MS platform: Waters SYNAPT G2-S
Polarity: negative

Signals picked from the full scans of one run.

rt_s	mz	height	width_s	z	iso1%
691	490.329	1.7e3	6	-	-
691	726.540	1.6e3	5	-	-
691	818.564	1.6e3	27	1	62
691	423.288	1.5e3	17	-	-
691	632.356	1.4e3	5	-	-
691	822.535	1.4e3	19	1	44
691	776.518	1.3e3	8	-	-
691	788.517	1.3e3	10	-	-
691	673.482	1.3e3	7	-	-
691	476.278	1.3e3	7	-	-
691	757.527	1.3e3	28	-	-
691	526.292	1.2e3	34	-	-
691	528.308	1.2e3	8	-	-
691	559.352	1.2e3	8	-	-
691	816.545	1.1e3	8	-	-
691	720.469	1.1e3	6	-	-
691	906.595	1.1e3	38	-	-
691	870.524	9.7e2	9	-	-
691	847.540	9.7e2	6	-	-
691	763.538	9.5e2	8	-	-
691	668.618	8.9e2	5	-	-
691	592.568	8.6e2	4	-	-
691	438.271	8.4e2	4	-	-
691	800.554	8.3e2	9	-	-
691	713.475	7.7e2	24	-	-
691	830.515	7.5e2	9	-	-
691	780.555	7.3e2	7	-	-
691	778.527	7.1e2	18	-	-
691	798.599	6.8e2	13	-	-
691	728.518	6.6e2	8	-	-
691	920.563	6.5e2	19	-	-
691	804.549	6.4e2	9	-	-
691	472.346	6.4e2	7	-	-
691	702.509	6.1e2	8	-	-
691	876.577	5.9e2	8	-	-
691	498.261	5.9e2	13	-	-
691	309.174	5.8e2	10	-	-
691	912.598	5.5e2	12	-	-
691	768.488	5.4e2	9	-	-
691	672.496	5.1e2	16	-	-
691	422.229	4.8e2	19	-	-
691	671.467	4.7e2	10	-	-
692	605.293	4.3e3	5	1	41
692	578.345	1.4e3	7	-	-
692	894.555	1.1e3	10	-	-
692	789.506	1.0e3	8	-	-
692	752.517	1.0e3	21	-	-
692	869.478	1.0e3	7	1	27
692	866.556	7.6e2	24	-	-
692	891.645	7.6e2	12	-	-
692	913.594	6.1e2	11	-	-
692	871.545	5.8e2	22	-	-
692	852.536	5.5e2	5	-	-
692	823.568	5.0e2	13	-	-
692	726.509	4.8e2	15	-	-
694	603.313	1.4e3	6	1	33
694	297.243	7.8e2	7	-	-
695	566.255	4.2e3	7	1	36
695	493.295	3.3e3	5	-	-
695	878.588	9.6e2	33	-	-
695	451.313	7.9e2	6	-	-
695	734.497	6.5e2	6	-	-
696	441.287	6.8e2	5	-	-
696	852.577	6.5e2	13	-	-
696	744.521	5.5e2	11	-	-
697	965.426	2.0e3	26	1	77
697	789.560	6.4e2	16	1	44
700	719.538	8.6e2	8	-	-
700	860.547	6.5e2	5	-	-
701	763.518	1.5e3	9	-	-
701	789.520	6.5e2	8	-	-
701	464.291	6.1e2	30	-	-
701	786.496	5.8e2	4	-	-
701	719.488	5.7e2	7	-	-
701	725.526	4.7e2	5	-	-
702	267.233	2.6e3	4	-	-
703	906.594	5.3e2	6	-	-
705	494.324	3.4e3	8	1	27
706	869.510	6.1e2	9	-	-
706	886.542	5.2e2	11	-	-
706	594.251	4.8e2	9	-	-
707	535.399	2.0e3	5	1	25
708	888.568	6.9e2	6	-	-
709	419.181	1.6e3	4	-	-
709	492.345	5.6e2	13	-	-
710	723.494	7.5e2	7	-	-
711	168.990	5.6e2	11	-	-
714	313.239	3.4e3	5	-	-
716	467.314	1.0e3	22	-	-
716	878.577	5.9e2	8	-	-
717	794.566	3.0e3	9	1	39
717	769.501	2.4e3	10	-	-
717	788.541	1.8e3	11	-	-
717	761.531	1.7e3	9	-	-
717	760.523	1.6e3	10	-	-
717	787.529	1.1e3	11	-	-
717	480.309	1.1e3	9	-	-
717	439.284	9.9e2	9	-	-
717	746.566	9.5e2	10	-	-
717	719.484	7.5e2	11	-	-
